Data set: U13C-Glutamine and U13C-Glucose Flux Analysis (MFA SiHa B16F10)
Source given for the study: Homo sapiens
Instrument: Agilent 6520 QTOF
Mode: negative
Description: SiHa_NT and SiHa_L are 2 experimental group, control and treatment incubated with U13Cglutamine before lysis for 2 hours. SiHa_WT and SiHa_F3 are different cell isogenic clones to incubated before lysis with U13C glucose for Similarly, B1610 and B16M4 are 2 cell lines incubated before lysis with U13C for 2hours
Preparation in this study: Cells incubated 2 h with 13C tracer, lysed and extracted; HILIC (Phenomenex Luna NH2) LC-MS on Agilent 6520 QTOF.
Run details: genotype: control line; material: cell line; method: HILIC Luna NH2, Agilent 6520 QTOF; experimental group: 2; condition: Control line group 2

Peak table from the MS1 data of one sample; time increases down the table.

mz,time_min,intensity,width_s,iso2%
533.389,2.53,2.4e3,13,-
715.596,2.53,2.2e3,12,-
611.357,2.53,2.0e3,11,-
174.055,2.53,1.7e3,17,-
386.817,2.53,1.4e3,30,-
298.051,2.53,1.3e3,7,-
635.208,2.53,1.3e3,48,-
156.078,2.53,1.2e3,25,-
303.076,2.53,1.1e3,12,-
651.521,2.53,1.1e3,14,-
658.555,2.53,1.1e3,12,-
182.075,2.53,1.0e3,20,-
677.548,2.55,3.0e3,20,94
217.037,2.55,2.7e3,9,-
617.481,2.55,2.6e3,12,-
199.091,2.55,2.4e3,31,-
193.054,2.55,1.7e3,8,-
648.626,2.55,1.7e3,14,-
149.051,2.55,1.7e3,7,-
152.001,2.55,1.6e3,8,-
286.098,2.55,1.4e3,25,-
354.852,2.55,1.4e3,22,-
120.985,2.55,1.2e3,16,-
227.031,2.55,1.1e3,13,-
155.065,2.55,1.0e3,24,-
245.078,2.57,3.7e3,42,-
167.063,2.57,3.6e3,13,-
359.122,2.57,2.5e3,15,-
212.079,2.57,2.4e3,13,-
292.890,2.57,2.3e3,5,-
211.128,2.57,2.2e3,12,-
125.035,2.57,2.0e3,17,-
352.855,2.57,1.6e3,30,-
409.241,2.57,1.5e3,14,-
220.055,2.57,1.5e3,17,-
466.169,2.57,1.5e3,12,-
177.042,2.57,1.4e3,61,-
305.013,2.57,1.1e3,9,-
348.274,2.58,3.0e3,34,-
684.599,2.58,2.1e3,19,-
121.039,2.58,1.4e3,31,-
686.603,2.58,1.2e3,20,-
235.180,2.60,4.0e3,11,-
939.999,2.60,1.3e3,14,-
967.999,2.62,1.8e3,13,-
727.993,2.62,1.0e3,20,-
554.345,2.63,3.4e3,14,-
293.055,2.63,2.5e3,14,-
146.026,2.63,1.4e3,8,-
367.240,2.63,1.2e3,14,-
582.371,2.65,2.8e3,14,-
264.159,2.65,1.9e3,15,-
556.334,2.65,1.4e3,14,-
564.357,2.65,1.1e3,10,-
580.361,2.67,2.8e3,14,-
492.344,2.67,2.6e3,14,-
583.371,2.67,2.1e3,15,46
557.350,2.67,2.0e3,14,38
494.348,2.67,1.5e3,13,-
538.350,2.67,1.5e3,17,-
227.090,2.67,1.2e3,11,-
326.035,2.67,1.1e3,9,-
134.047,2.67,1.0e3,13,-
146.028,2.68,1.7e3,29,-
194.080,2.68,1.1e3,18,-
568.368,2.68,1.0e3,9,-
566.379,2.70,1.9e3,14,-
994.937,2.70,1.3e3,19,-
295.051,2.70,1.2e3,10,-
584.362,2.70,1.1e3,11,-
451.152,2.72,1.4e3,11,-
164.036,2.77,1.1e3,17,-
285.045,2.78,1.8e3,7,-
247.045,2.80,1.2e3,19,-
666.058,2.80,1.2e3,15,-
326.031,2.82,1.2e3,22,-
173.957,2.83,1.8e3,22,-
389.301,2.83,1.6e3,11,-
217.034,2.85,3.1e3,102,-
281.054,2.85,1.9e3,31,-
368.111,2.85,1.5e3,9,-
285.042,2.85,1.5e3,6,-
325.028,2.87,1.3e3,7,-
336.897,2.87,1.1e3,29,-
179.057,2.87,1.1e3,12,-
112.051,2.88,1.6e3,36,-
192.068,2.90,1.1e3,15,-
288.053,2.92,1.9e3,21,-
152.000,2.92,1.3e3,9,-
433.137,2.93,1.9e3,10,-
361.006,2.93,1.5e3,41,-
439.146,2.93,1.1e3,25,-
588.436,2.95,1.5e3,18,-
247.042,2.95,1.3e3,12,-
489.275,2.95,1.1e3,16,-
473.281,2.97,3.9e3,14,-
735.539,2.97,3.3e3,22,-
870.529,2.97,2.3e3,18,-
746.554,2.98,1.4e3,13,-
871.529,3.00,2.8e3,19,-
395.247,3.00,2.8e3,16,-
469.290,3.00,1.3e3,14,-
349.235,3.00,1.2e3,6,-
614.453,3.02,2.4e3,22,-
433.141,3.02,2.0e3,8,-
841.511,3.02,1.7e3,14,87
736.533,3.02,1.4e3,20,-
345.123,3.02,1.4e3,16,-
351.220,3.03,3.8e3,15,-
775.569,3.03,1.5e3,24,-
474.284,3.03,1.4e3,18,-
263.097,3.05,2.4e3,25,-
425.257,3.05,2.1e3,17,-
685.528,3.05,1.4e3,18,-
281.105,3.07,1.9e3,40,-
463.290,3.07,1.4e3,17,-
817.505,3.07,1.3e3,16,-
791.498,3.07,1.0e3,15,-
845.528,3.08,1.3e3,12,-
283.031,3.10,4.1e3,79,-
411.241,3.10,2.1e3,17,-
737.542,3.10,1.1e3,20,-
397.226,3.12,2.6e3,16,-
455.270,3.12,1.2e3,16,-
821.530,3.13,3.6e3,22,-
467.306,3.13,3.6e3,26,-
250.144,3.13,2.0e3,16,-
825.539,3.13,1.8e3,18,-
407.152,3.13,1.1e3,37,-
295.177,3.15,2.7e3,17,-
152.002,3.15,1.9e3,13,-
371.140,3.15,1.9e3,11,-
662.840,3.15,1.3e3,15,-
529.304,3.15,1.2e3,15,-
275.105,3.15,1.2e3,58,-
793.498,3.15,1.2e3,17,-
413.123,3.15,1.1e3,17,-
524.280,3.17,1.3e3,17,-
256.234,3.17,1.0e3,10,-
1176.234,3.18,2.8e3,3,-
368.114,3.18,2.3e3,33,-
774.573,3.18,2.0e3,24,-
493.344,3.18,1.8e3,13,-
348.137,3.18,1.3e3,10,-
746.546,3.18,1.3e3,13,-
526.294,3.18,1.2e3,16,-
363.218,3.18,1.0e3,18,-
464.311,3.20,3.0e3,19,-
478.294,3.20,2.4e3,20,-
660.843,3.20,2.0e3,17,-
348.133,3.20,1.9e3,34,-
462.301,3.20,1.6e3,21,-
501.280,3.20,1.3e3,18,-
795.524,3.20,1.1e3,35,-
793.507,3.20,1.0e3,26,108
344.130,3.20,1.0e3,22,-
480.308,3.22,3.1e3,20,-
478.297,3.22,2.4e3,14,-
404.142,3.22,2.1e3,89,-
566.206,3.22,1.4e3,36,-
824.540,3.22,1.4e3,23,-
310.173,3.22,1.0e3,12,-
839.552,3.22,1.0e3,16,-
436.282,3.23,3.5e3,15,-
343.119,3.23,1.0e3,35,-
477.097,3.23,1.0e3,20,-
500.277,3.25,3.6e3,17,-
479.295,3.25,1.5e3,21,-
256.234,3.25,1.2e3,9,-
367.027,3.27,3.2e3,97,-
315.120,3.27,2.0e3,22,-
263.100,3.27,1.9e3,27,-
336.185,3.27,1.5e3,21,-
399.114,3.27,1.5e3,34,-
388.149,3.27,1.1e3,21,-
452.278,3.27,1.1e3,16,-
437.279,3.27,1.1e3,13,-
183.013,3.27,1.0e3,22,-
152.000,3.28,2.4e3,7,-
1176.240,3.28,2.2e3,3,-
481.304,3.28,2.1e3,21,-
119.136,3.28,1.7e3,4,-
285.043,3.28,1.6e3,27,-
823.535,3.30,1.8e3,26,-
283.089,3.30,1.5e3,21,-
222.049,3.30,1.4e3,40,-
364.977,3.30,1.1e3,40,-
797.539,3.32,1.0e3,39,-
366.027,3.33,1.7e3,33,-
227.031,3.33,1.4e3,45,-
245.086,3.33,1.2e3,8,-
335.190,3.33,1.0e3,9,-
560.205,3.33,1.0e3,5,-
366.109,3.35,2.8e3,75,-
567.202,3.35,2.0e3,31,-
291.199,3.35,1.7e3,19,-
305.215,3.35,1.5e3,15,-
286.999,3.35,1.5e3,24,-
483.313,3.35,1.1e3,23,-
376.145,3.37,2.6e3,33,-
237.114,3.37,2.6e3,12,-
291.073,3.37,1.5e3,10,-
750.558,3.38,1.3e3,17,-
245.091,3.38,1.2e3,6,-
1176.235,3.40,2.7e3,5,-
691.974,3.40,2.3e3,5,-
483.121,3.40,1.4e3,57,-
958.971,3.40,1.2e3,58,-
282.033,3.40,1.2e3,17,-
286.998,3.42,1.9e3,17,-
465.154,3.42,1.4e3,28,-
767.587,3.43,1.7e3,26,-
483.126,3.43,1.3e3,9,-
413.126,3.43,1.2e3,15,-
652.465,3.45,1.1e3,17,-
288.053,3.47,3.5e3,48,-
220.051,3.47,3.2e3,107,-
305.011,3.47,2.2e3,44,-
417.071,3.47,1.8e3,8,-
774.553,3.47,1.7e3,11,-
344.133,3.47,1.3e3,25,-
765.572,3.48,3.2e3,39,-
617.473,3.48,2.9e3,26,-
166.053,3.48,2.1e3,16,-
768.588,3.48,1.1e3,29,-
277.183,3.50,2.3e3,18,-
769.584,3.50,1.6e3,10,-
120.986,3.50,1.5e3,51,-
283.084,3.50,1.4e3,12,-
777.583,3.52,4.0e3,21,-
345.130,3.52,2.9e3,44,-
283.091,3.52,1.6e3,6,-
651.456,3.52,1.3e3,12,-
376.214,3.52,1.0e3,10,-
737.531,3.53,3.3e3,30,-
688.546,3.53,2.5e3,25,-
771.520,3.53,1.6e3,25,-
638.451,3.53,1.5e3,26,-
530.325,3.53,1.1e3,17,-
563.228,3.53,1.1e3,31,-
499.361,3.55,3.2e3,22,-
515.323,3.57,1.6e3,16,-
349.147,3.57,1.3e3,10,-
407.148,3.57,1.1e3,16,-
693.474,3.58,1.7e3,21,-
642.485,3.58,1.4e3,26,-
745.502,3.60,3.9e3,19,-
677.476,3.60,1.8e3,22,-
195.070,3.60,1.2e3,12,-
772.524,3.60,1.2e3,15,-
207.136,3.62,3.7e3,19,-
513.319,3.62,3.7e3,20,-
350.147,3.62,2.3e3,43,-
514.316,3.62,2.3e3,14,-
507.302,3.62,1.5e3,15,-
121.030,3.62,1.4e3,16,-
680.490,3.62,1.1e3,26,-
298.072,3.62,1.1e3,19,-
703.497,3.62,1.0e3,19,-
311.158,3.63,3.2e3,6,-
308.189,3.63,2.5e3,14,-
792.555,3.63,1.0e3,31,-
739.528,3.65,2.1e3,23,-
151.060,3.65,1.9e3,83,-
399.115,3.65,1.8e3,57,-
515.327,3.65,1.4e3,20,-
285.042,3.65,1.3e3,8,-
733.509,3.67,2.0e3,20,-
788.549,3.67,1.4e3,46,-
201.022,3.67,1.2e3,12,-
370.129,3.67,1.1e3,47,-
305.245,3.67,1.1e3,20,-
383.173,3.67,1.1e3,19,-
707.490,3.67,1.0e3,18,-
463.326,3.68,4.0e3,22,-
329.247,3.68,3.4e3,19,-
558.211,3.68,2.7e3,76,-
465.165,3.68,1.5e3,18,-
230.996,3.70,2.4e3,17,-
679.489,3.70,2.0e3,17,-
311.292,3.70,1.9e3,16,-
791.551,3.70,1.9e3,33,-
156.077,3.70,1.9e3,90,-
726.515,3.70,1.5e3,37,-
309.277,3.70,1.4e3,15,-
728.520,3.70,1.2e3,45,-
303.232,3.72,2.9e3,19,-
371.146,3.72,2.8e3,54,-
471.348,3.72,2.5e3,25,-
502.295,3.72,2.0e3,26,-
245.095,3.72,1.4e3,12,-
734.515,3.72,1.1e3,23,-
464.326,3.73,1.4e3,17,-
121.031,3.73,1.2e3,77,-
767.576,3.73,1.2e3,14,-
495.346,3.75,3.5e3,21,-
736.506,3.75,2.6e3,14,-
293.177,3.75,1.3e3,10,-
280.236,3.75,1.3e3,19,-
740.536,3.75,1.2e3,28,-
61.989,3.77,1.8e3,36,-
457.309,3.77,1.6e3,29,-
436.329,3.77,1.6e3,7,-
356.176,3.77,1.5e3,5,-
270.251,3.77,1.5e3,14,-
339.326,3.77,1.4e3,22,-
201.026,3.77,1.1e3,12,-
380.253,3.78,3.2e3,27,-
465.324,3.78,1.6e3,8,-
553.190,3.78,1.5e3,65,-
255.089,3.78,1.4e3,70,-
349.149,3.78,1.3e3,7,-
1176.231,3.80,3.1e3,4,-
691.974,3.80,1.8e3,7,-
311.294,3.80,1.6e3,8,-
293.182,3.80,1.4e3,15,-
691.492,3.80,1.3e3,12,-
706.493,3.80,1.1e3,11,-
779.555,3.82,4.0e3,26,26
227.099,3.82,3.6e3,57,-
251.200,3.82,1.9e3,25,-
353.213,3.82,1.6e3,11,-
739.519,3.82,1.4e3,21,-
509.345,3.82,1.4e3,14,-
759.555,3.83,3.7e3,25,-
468.333,3.83,3.6e3,27,-
214.096,3.83,3.3e3,48,-
267.233,3.83,3.0e3,21,-
301.216,3.83,2.6e3,20,-
725.514,3.83,1.9e3,26,-
834.659,3.83,1.7e3,34,-
277.217,3.83,1.3e3,13,-
760.558,3.85,2.9e3,22,-
259.245,3.85,2.2e3,21,-
263.258,3.85,2.1e3,19,-
177.044,3.85,1.1e3,20,-
299.138,3.87,3.4e3,44,-
283.088,3.87,1.6e3,22,-
567.208,3.87,1.5e3,10,-
343.165,3.87,1.5e3,8,-
464.323,3.87,1.4e3,8,-
326.033,3.87,1.4e3,30,-
465.316,3.87,1.4e3,8,-
170.079,3.87,1.3e3,48,-
440.313,3.88,2.4e3,26,-
337.233,3.88,1.5e3,25,-
265.264,3.88,1.5e3,16,-
228.068,3.88,1.4e3,13,-
732.531,3.88,1.1e3,13,-
399.120,3.88,1.0e3,12,-
724.510,3.90,3.1e3,36,-
261.253,3.90,3.0e3,22,-
249.183,3.90,2.9e3,18,-
841.568,3.90,2.6e3,33,-
838.561,3.90,2.4e3,33,-
408.309,3.90,1.8e3,20,-
481.317,3.90,1.7e3,24,-
436.309,3.90,1.4e3,9,-
228.073,3.90,1.2e3,13,-
285.103,3.92,4.0e3,8,-
217.032,3.92,2.4e3,14,-
437.305,3.92,1.2e3,20,-
694.481,3.92,1.0e3,48,-
239.121,3.92,1.0e3,14,-
569.207,3.93,1.2e3,9,-
483.144,3.93,1.2e3,6,-
734.531,3.93,1.0e3,32,-
706.508,3.95,1.7e3,27,-
152.033,3.95,1.6e3,13,-
499.370,3.95,1.3e3,24,-
226.020,3.95,1.3e3,18,-
343.223,3.95,1.2e3,23,-
912.637,3.95,1.2e3,15,-
563.220,3.95,1.1e3,12,-
736.497,3.97,3.2e3,24,-
226.016,3.97,2.0e3,13,-
727.517,3.97,1.8e3,38,-
199.077,3.97,1.6e3,64,-
840.560,3.97,1.4e3,18,-
909.617,3.97,1.3e3,12,-
226.072,3.97,1.2e3,11,-
814.554,3.97,1.1e3,29,-
228.204,3.98,2.0e3,22,-
817.562,3.98,1.2e3,35,-
313.165,3.98,1.0e3,10,-
705.508,4.00,3.1e3,28,-
483.323,4.00,2.7e3,26,-
439.299,4.00,1.6e3,16,-
367.356,4.00,1.2e3,21,-
203.000,4.00,1.2e3,15,-
356.174,4.02,1.9e3,37,-
353.048,4.02,1.4e3,26,-
227.030,4.02,1.1e3,18,-
475.133,4.03,1.7e3,73,-
739.511,4.03,1.1e3,19,-
351.131,4.03,1.0e3,9,-
113.024,4.05,3.5e3,78,-
765.547,4.05,1.9e3,8,-
143.035,4.05,1.9e3,57,-
314.160,4.05,1.2e3,7,-
